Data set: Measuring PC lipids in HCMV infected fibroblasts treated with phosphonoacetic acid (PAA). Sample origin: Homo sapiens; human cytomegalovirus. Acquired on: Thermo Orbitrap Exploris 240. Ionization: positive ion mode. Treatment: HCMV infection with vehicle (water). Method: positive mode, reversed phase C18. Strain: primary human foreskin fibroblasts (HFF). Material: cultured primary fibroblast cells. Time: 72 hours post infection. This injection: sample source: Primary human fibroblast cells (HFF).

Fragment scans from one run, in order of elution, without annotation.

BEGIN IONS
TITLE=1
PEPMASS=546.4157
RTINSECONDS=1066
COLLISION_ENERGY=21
77.9257 35
135.0613 36
156.1384 100
175.9809 36
248.8685 35
302.7068 37
342.0074 33
501.1541 37
END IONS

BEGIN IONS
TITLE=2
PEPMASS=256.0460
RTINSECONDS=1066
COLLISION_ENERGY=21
125.1072 11
157.0794 8
194.0093 62
256.0459 100
END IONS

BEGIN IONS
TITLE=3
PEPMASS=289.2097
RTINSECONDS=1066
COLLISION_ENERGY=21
53.9022 10
88.1120 100
160.0496 11
172.0998 15
197.8865 12
END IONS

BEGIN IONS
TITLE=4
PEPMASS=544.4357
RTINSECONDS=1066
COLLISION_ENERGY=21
126.9918 52
153.1641 48
227.0832 100
497.2159 47
END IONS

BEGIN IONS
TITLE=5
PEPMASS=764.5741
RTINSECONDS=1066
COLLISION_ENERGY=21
102.1277 100
764.5740 38
END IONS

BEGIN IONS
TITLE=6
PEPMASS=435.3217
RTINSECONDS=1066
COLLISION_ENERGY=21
54.4177 17
54.5706 16
57.8633 17
71.4340 16
78.8750 15
92.2135 15
96.6496 17
105.5048 18
123.3303 17
131.3219 17
249.6150 16
303.6249 18
306.3393 19
435.3254 100
END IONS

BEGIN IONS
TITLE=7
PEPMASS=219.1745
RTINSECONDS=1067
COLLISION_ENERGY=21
51.9973 2
56.9328 2
93.9850 2
123.8359 2
219.1744 100
END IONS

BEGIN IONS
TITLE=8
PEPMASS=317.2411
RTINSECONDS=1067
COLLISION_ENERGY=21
50.3141 8
54.4989 8
65.3283 9
102.1277 100
113.2607 9
123.3106 8
125.7032 9
142.8495 8
197.7614 8
286.6289 9
END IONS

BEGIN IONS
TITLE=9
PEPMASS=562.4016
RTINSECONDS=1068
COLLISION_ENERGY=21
88.1120 100
159.8478 19
202.0896 25
449.9744 16
562.4013 26
END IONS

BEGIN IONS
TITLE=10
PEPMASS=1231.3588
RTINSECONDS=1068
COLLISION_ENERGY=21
175.8579 70
218.0539 75
225.9096 91
267.0720 86
290.3324 86
373.7666 78
625.9094 100
741.6284 86
1210.7220 92
END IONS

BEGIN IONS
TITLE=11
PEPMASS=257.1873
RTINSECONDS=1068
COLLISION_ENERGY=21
61.0430 1
136.1599 1
141.8666 1
156.1837 1
195.0128 2
196.0055 1
216.7668 1
257.1876 100
END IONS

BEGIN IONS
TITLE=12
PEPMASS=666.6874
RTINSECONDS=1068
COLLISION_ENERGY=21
94.0447 6
102.1277 100
408.9354 5
430.9884 6
470.5393 5
498.2762 7
498.9923 5
565.5668 19
610.4009 8
625.0157 8
637.9789 7
666.6880 18
END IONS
